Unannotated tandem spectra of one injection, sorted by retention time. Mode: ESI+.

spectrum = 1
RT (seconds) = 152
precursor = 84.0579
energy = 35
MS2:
61.029, 1000; 59.050, 936; 80.947, 818; 62.007, 775; 55.039, 686; 68.024, 654; 54.944, 625

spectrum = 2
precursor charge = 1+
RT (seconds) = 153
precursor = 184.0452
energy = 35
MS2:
119.988, 1000; 137.998, 972; 161.014, 755; 74.097, 736; 143.004, 654; 153.012, 565; 129.961, 480; 149.830, 464
62.033, 442; 54.025, 381; 54.939, 379

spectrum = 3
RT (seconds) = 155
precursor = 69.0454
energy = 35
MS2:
69.045, 1000

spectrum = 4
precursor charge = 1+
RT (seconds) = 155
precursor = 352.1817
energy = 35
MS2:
74.097, 1000; 279.093, 863; 219.057, 107; 201.046, 31

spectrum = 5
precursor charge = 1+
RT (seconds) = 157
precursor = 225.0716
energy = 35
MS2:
142.035, 1000; 119.019, 965; 165.051, 825; 184.045, 403; 161.029, 295; 179.040, 246; 124.024, 234; 101.009, 221
225.072, 195; 137.029, 192; 160.045, 192; 202.056, 173; 183.061, 78; 206.077, 52; 184.082, 33; 143.019, 27
73.065, 23; 89.060, 21

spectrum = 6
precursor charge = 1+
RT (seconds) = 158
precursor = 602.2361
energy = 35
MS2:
279.093, 1000; 219.057, 101; 201.046, 21

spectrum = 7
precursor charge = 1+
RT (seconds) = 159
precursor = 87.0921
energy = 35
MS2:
87.092, 1000; 70.066, 244; 80.888, 138; 53.899, 114; 79.878, 109

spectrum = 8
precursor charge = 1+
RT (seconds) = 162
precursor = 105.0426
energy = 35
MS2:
64.016, 1000; 64.019, 667; 105.045, 319; 60.081, 198

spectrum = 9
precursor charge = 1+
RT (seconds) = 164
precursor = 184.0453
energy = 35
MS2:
91.863, 1000; 119.988, 981; 143.003, 767; 74.097, 745; 137.998, 692; 161.014, 629; 75.100, 559; 145.957, 402
159.134, 391; 84.081, 387; 134.986, 363; 92.949, 346; 68.053, 332

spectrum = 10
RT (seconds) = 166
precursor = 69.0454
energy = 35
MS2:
69.045, 1000

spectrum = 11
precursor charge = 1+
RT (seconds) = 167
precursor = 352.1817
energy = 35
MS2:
74.097, 1000; 279.093, 874; 219.057, 85

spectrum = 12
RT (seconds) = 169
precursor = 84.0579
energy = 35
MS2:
84.058, 1000; 59.050, 421; 64.991, 303; 76.034, 292; 54.058, 260

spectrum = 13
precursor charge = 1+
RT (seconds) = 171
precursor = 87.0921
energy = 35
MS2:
87.092, 1000; 70.066, 172; 74.097, 78; 51.965, 58; 74.887, 57; 51.042, 55

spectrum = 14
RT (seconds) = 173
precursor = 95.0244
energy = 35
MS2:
54.035, 1000; 53.998, 109

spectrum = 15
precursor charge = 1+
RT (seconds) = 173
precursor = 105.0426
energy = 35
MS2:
64.016, 1000; 64.019, 562; 91.863, 360; 105.045, 359; 91.861, 272; 61.085, 249; 93.949, 242; 96.947, 203
79.020, 193; 61.911, 179; 53.974, 172; 54.049, 165

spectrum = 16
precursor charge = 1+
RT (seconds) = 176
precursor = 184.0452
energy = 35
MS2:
119.988, 1000; 143.003, 836; 161.014, 696; 74.097, 428; 91.862, 381; 137.998, 275; 60.951, 196; 159.011, 194
164.949, 174; 54.932, 167; 98.040, 165

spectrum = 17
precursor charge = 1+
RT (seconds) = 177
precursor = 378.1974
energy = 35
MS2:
279.093, 1000; 219.057, 165; 100.112, 125; 201.046, 40; 74.097, 39; 91.862, 36

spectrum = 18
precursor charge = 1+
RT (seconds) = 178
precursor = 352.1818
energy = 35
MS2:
74.097, 1000; 279.093, 836; 219.057, 127; 201.046, 28

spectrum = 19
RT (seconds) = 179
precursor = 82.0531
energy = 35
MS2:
55.038, 1000; 82.053, 971; 53.998, 834; 54.035, 711; 55.002, 514; 60.085, 128

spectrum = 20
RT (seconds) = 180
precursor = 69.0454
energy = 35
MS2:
69.045, 1000

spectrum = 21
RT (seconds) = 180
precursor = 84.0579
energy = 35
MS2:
59.050, 1000; 84.058, 951; 81.039, 593; 61.029, 582; 62.057, 581; 53.003, 466

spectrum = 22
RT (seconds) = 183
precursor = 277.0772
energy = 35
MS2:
277.077, 1000; 217.041, 110; 91.863, 34; 199.031, 22; 196.194, 16; 171.138, 15; 195.792, 13; 186.049, 11
110.133, 11; 131.010, 11; 86.956, 10; 178.018, 10; 62.058, 10; 94.126, 10; 75.001, 10; 93.930, 10
54.940, 9; 50.923, 9

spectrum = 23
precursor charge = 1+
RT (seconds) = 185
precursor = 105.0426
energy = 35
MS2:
64.016, 1000; 64.019, 611; 105.045, 364; 55.019, 271; 85.001, 230

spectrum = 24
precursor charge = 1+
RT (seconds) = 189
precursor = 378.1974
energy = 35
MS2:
279.093, 1000; 219.057, 203; 100.112, 139; 201.046, 45

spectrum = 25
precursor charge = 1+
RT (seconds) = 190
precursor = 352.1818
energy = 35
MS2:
74.097, 1000; 279.093, 893; 219.057, 100; 201.046, 25

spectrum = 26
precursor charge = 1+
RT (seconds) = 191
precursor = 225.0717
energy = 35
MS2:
142.035, 1000; 165.051, 979; 119.019, 786; 184.045, 522; 161.029, 313; 179.040, 285; 202.056, 277; 225.072, 271
124.024, 190; 101.009, 187; 160.045, 182; 137.029, 181; 183.061, 93; 206.077, 69; 184.082, 47; 166.054, 30
82.998, 26; 143.019, 24

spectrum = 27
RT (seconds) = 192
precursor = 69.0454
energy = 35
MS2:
69.045, 1000

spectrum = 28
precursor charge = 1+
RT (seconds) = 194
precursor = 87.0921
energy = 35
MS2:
87.092, 1000; 70.066, 308; 81.086, 23; 59.061, 22

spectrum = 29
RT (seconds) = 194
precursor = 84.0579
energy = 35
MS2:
59.050, 1000; 61.029, 842; 62.068, 620; 54.962, 512

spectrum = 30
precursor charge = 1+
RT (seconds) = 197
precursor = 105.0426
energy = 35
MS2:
64.016, 1000; 91.863, 654; 64.019, 328; 81.022, 211; 54.950, 188; 75.890, 185

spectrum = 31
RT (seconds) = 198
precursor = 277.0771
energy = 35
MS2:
277.077, 1000; 217.041, 237; 199.031, 44; 81.024, 13; 248.810, 13; 93.981, 12; 227.873, 12; 172.187, 12
131.004, 12; 246.269, 11; 129.831, 11; 158.856, 10

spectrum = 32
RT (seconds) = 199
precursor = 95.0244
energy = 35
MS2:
54.035, 1000; 53.998, 117

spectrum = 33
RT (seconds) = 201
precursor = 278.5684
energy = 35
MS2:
219.057, 1000; 201.046, 305; 242.073, 42; 186.050, 30; 173.051, 26; 154.077, 26

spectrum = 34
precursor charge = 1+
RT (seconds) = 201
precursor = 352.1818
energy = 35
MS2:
74.097, 1000; 279.093, 792; 219.057, 135; 201.046, 36

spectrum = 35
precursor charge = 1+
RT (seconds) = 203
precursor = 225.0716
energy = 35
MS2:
142.035, 1000; 165.051, 902; 119.019, 776; 184.045, 436; 161.029, 282; 179.040, 254; 202.056, 229; 225.072, 220
137.029, 186; 160.045, 183; 124.024, 172; 101.009, 171; 183.061, 85; 206.077, 47; 184.081, 42; 166.054, 23

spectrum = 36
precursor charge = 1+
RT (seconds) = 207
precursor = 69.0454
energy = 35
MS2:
69.045, 1000

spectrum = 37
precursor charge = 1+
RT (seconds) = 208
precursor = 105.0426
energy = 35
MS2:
64.016, 1000; 64.019, 432; 105.045, 409; 91.863, 362; 93.995, 326; 62.021, 290; 57.989, 225; 54.051, 222
55.034, 217

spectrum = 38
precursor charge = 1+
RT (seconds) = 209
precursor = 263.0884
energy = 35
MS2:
263.088, 1000; 186.049, 177; 154.078, 116; 181.028, 45; 185.042, 36; 98.975, 30; 218.081, 26; 217.078, 25
116.986, 22; 158.012, 21; 140.002, 18; 248.070, 18; 248.184, 17; 158.880, 16; 195.916, 15; 62.039, 15
109.011, 14; 54.958, 14

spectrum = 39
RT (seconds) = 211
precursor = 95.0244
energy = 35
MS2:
54.035, 1000; 53.998, 145; 67.030, 20

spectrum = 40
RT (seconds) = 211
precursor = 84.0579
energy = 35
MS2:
84.058, 1000; 59.050, 560; 61.029, 502; 57.071, 295; 61.900, 289; 58.906, 264; 69.058, 237

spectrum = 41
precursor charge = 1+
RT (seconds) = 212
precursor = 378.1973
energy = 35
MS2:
279.093, 1000; 219.057, 188; 100.112, 141; 201.046, 42

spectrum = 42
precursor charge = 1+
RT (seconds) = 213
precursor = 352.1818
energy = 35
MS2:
74.097, 1000; 279.093, 839; 219.057, 102; 201.046, 20

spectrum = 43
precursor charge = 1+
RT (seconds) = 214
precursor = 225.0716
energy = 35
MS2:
142.035, 1000; 165.051, 958; 119.019, 750; 184.045, 583; 161.029, 344; 225.072, 286; 179.040, 286; 202.056, 285
101.009, 190; 124.024, 180; 160.045, 172; 137.029, 141; 183.061, 94; 206.077, 51; 184.081, 45; 82.998, 31
166.054, 23; 143.019, 20

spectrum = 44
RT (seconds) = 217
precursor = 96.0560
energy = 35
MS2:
55.038, 1000; 54.035, 645; 53.998, 58; 55.002, 41; 81.031, 21

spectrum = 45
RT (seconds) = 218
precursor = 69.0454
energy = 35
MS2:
69.045, 1000

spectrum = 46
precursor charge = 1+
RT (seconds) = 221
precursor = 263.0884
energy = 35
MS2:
263.088, 1000; 186.050, 180; 154.078, 141; 185.042, 48; 158.012, 45; 181.028, 45; 98.976, 41; 218.081, 39
91.864, 37; 116.986, 34; 140.002, 27; 158.903, 20; 81.055, 19; 91.861, 17; 172.899, 17; 248.112, 17
149.849, 16; 159.021, 16

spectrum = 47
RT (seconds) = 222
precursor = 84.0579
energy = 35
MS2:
84.058, 1000; 59.050, 401; 62.005, 255; 67.055, 238

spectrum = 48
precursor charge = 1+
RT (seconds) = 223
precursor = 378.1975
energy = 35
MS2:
279.093, 1000; 100.112, 132; 219.057, 45

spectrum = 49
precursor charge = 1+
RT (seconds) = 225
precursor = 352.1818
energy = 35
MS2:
74.097, 1000; 279.093, 852; 219.057, 108; 201.046, 22

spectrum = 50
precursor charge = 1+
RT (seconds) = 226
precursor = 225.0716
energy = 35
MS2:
142.035, 1000; 165.051, 924; 119.019, 816; 184.045, 530; 161.029, 328; 179.040, 275; 202.056, 262; 225.072, 254
160.045, 190; 124.024, 182; 101.009, 177; 137.029, 171; 183.061, 93; 206.077, 60; 184.081, 40; 166.054, 24
143.019, 23

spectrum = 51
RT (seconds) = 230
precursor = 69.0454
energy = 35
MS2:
69.045, 1000

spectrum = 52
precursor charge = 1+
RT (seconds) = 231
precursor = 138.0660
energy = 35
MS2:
97.076, 1000; 56.050, 136; 78.007, 83; 60.010, 73

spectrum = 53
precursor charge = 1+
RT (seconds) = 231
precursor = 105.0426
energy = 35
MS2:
64.016, 1000; 64.019, 607; 91.864, 551; 91.861, 473; 105.045, 312; 55.021, 243

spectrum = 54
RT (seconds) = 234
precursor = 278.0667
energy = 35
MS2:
186.050, 1000; 154.078, 760; 185.042, 583; 53.039, 280; 278.068, 215; 219.057, 165; 184.034, 163; 109.011, 135
187.053, 115; 216.006, 108; 153.070, 101; 260.065, 98; 95.049, 96; 217.014, 95; 155.081, 89; 261.073, 76
103.076, 59; 228.093, 47

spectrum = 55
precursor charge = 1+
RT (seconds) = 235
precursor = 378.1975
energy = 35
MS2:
279.093, 1000; 100.112, 166; 219.057, 150; 201.046, 26

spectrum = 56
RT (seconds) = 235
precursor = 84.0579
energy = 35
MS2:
59.050, 1000; 61.029, 583; 62.044, 497

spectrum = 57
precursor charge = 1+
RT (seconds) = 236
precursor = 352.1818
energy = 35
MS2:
74.097, 1000; 279.093, 792; 219.057, 123; 201.046, 31

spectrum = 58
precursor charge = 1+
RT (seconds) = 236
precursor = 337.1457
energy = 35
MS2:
59.061, 1000; 279.093, 181; 103.076, 49; 219.056, 26; 57.071, 23; 71.086, 22; 85.102, 20

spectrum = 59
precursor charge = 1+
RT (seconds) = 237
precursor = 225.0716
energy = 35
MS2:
142.035, 1000; 165.051, 900; 119.019, 793; 184.045, 511; 161.029, 302; 225.072, 293; 179.040, 280; 202.056, 257
101.009, 205; 124.024, 185; 160.045, 176; 137.029, 165; 183.061, 97; 206.077, 51; 184.082, 45; 143.018, 23
161.066, 21

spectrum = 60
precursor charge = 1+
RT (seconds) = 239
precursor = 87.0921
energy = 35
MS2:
87.092, 1000; 70.066, 359; 60.955, 10; 61.912, 8

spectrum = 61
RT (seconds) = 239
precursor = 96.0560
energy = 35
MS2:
55.038, 1000; 54.035, 620; 53.998, 77; 55.002, 47; 56.014, 33

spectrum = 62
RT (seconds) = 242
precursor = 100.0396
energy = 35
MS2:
59.061, 1000; 83.086, 589; 55.055, 146

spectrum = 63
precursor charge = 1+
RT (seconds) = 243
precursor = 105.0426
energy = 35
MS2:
64.016, 1000; 64.019, 450; 91.862, 374; 105.045, 214; 57.916, 171; 62.042, 166

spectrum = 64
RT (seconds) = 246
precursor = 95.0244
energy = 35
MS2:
54.035, 1000; 53.998, 148

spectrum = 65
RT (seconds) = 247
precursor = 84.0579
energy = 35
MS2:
84.058, 1000; 61.029, 643; 59.050, 485; 52.040, 377

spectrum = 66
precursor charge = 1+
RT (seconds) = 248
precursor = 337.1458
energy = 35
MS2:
59.061, 1000; 279.093, 190; 219.057, 27

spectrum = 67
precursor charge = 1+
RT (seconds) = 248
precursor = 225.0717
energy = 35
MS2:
142.035, 1000; 165.051, 837; 119.019, 796; 184.045, 457; 161.029, 310; 179.040, 281; 202.056, 224; 225.072, 207
160.045, 182; 101.009, 177; 137.029, 176; 124.024, 169; 183.061, 89; 184.082, 46; 206.077, 45; 143.019, 29
82.998, 22; 166.054, 20

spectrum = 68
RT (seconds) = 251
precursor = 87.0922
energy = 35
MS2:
87.092, 1000; 70.066, 386; 67.099, 20; 54.962, 18; 62.057, 17

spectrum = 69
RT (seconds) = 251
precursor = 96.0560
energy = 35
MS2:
55.038, 1000; 54.035, 580; 55.001, 58; 53.998, 51; 56.014, 25; 91.863, 23; 60.083, 20

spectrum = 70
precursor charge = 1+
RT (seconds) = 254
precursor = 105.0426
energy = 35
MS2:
64.016, 1000; 91.863, 434; 64.019, 346; 105.045, 246; 54.976, 218; 94.053, 208; 90.094, 197; 81.094, 172
54.980, 171

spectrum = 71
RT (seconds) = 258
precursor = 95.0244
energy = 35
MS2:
54.035, 1000; 53.998, 86

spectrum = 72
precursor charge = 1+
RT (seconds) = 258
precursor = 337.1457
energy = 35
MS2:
59.061, 1000; 279.093, 204

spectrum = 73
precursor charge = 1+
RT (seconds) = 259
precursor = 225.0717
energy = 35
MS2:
142.035, 1000; 165.051, 945; 119.019, 660; 184.045, 516; 161.029, 359; 179.040, 299; 202.056, 284; 225.072, 236
160.045, 191; 101.009, 163; 124.024, 161; 137.029, 158; 183.061, 95; 206.077, 47; 184.082, 45; 166.054, 26
161.066, 23; 143.019, 23

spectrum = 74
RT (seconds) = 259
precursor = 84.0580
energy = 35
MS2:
59.050, 1000; 81.070, 577; 77.899, 560; 62.007, 547; 57.071, 537; 61.907, 494; 52.965, 473

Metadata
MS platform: Thermo Q Exactive Orbitrap
Study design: Retinal metabolite changes in transgenic Xenopus laevis after optic nerve crush injury, compared with sham surgery and uninjured contralateral controls. Retinas were sampled 12 and 27 days after injury, with pooled retinas per sample.
Sample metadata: run type: blank
Project: Metabolomic analysis of Axon Regeneration in Xenopus laevis Retina
Accession: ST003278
